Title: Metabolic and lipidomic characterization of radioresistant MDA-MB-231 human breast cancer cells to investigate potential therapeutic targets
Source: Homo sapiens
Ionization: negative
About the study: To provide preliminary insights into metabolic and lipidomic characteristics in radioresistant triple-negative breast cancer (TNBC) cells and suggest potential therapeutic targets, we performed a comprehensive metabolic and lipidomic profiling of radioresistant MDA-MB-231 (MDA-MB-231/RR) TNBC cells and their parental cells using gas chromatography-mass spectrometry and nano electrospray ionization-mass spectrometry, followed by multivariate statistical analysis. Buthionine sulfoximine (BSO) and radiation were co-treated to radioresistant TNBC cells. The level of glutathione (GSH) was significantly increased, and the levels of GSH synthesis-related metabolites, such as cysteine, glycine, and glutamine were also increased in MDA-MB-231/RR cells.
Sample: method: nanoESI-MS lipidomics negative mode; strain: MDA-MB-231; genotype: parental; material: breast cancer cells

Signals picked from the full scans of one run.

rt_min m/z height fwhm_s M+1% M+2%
1.89 540.0 3.3e3 5 - -
1.89 718.6 3.2e3 6 - -
1.89 577.1 2.9e3 3 - -
1.89 600.3 2.9e3 3 - -
1.89 1067.5 2.8e3 1 - -
1.89 606.1 2.7e3 3 - -
1.89 749.5 2.5e3 6 - -
1.89 766.4 2.4e3 6 70 -
1.89 634.2 2.3e3 4 - -
1.89 837.4 2.3e3 6 - -
1.89 792.4 2.2e3 6 - -
1.89 596.3 5.0e3 1 - -
1.89 758.0 4.3e3 3 - -
1.89 785.2 4.2e3 1 - -
1.89 576.1 4.0e3 8 - -
1.89 833.3 2.9e3 1 - -
1.89 757.7 2.8e3 1 - -
1.89 812.3 2.7e3 3 - -
1.89 551.6 2.5e3 9 - -
1.89 582.2 4.0e3 6 - -
1.89 790.3 3.4e3 5 57 -
1.89 861.5 3.0e3 1 - -
1.89 722.5 2.8e3 4 - -
1.89 614.4 2.5e3 6 - -
1.89 883.5 2.4e3 6 - -
1.89 787.4 5.5e3 1 - -
1.89 761.4 5.3e3 6 - -
1.89 550.1 4.1e3 3 - -
1.89 614.0 3.9e3 7 - -
1.89 836.0 3.2e3 1 - -
1.89 617.0 2.9e3 2 - -
1.89 508.6 2.9e3 1 - -
1.89 641.0 2.7e3 4 - -
1.89 632.4 2.6e3 6 - -
1.89 744.6 2.4e3 5 - -
1.89 557.7 2.4e3 1 - -
1.89 792.4 2.1e3 4 - -
1.90 568.2 5.5e3 7 - -
1.90 582.3 5.0e3 10 - -
1.90 818.3 4.3e3 4 - -
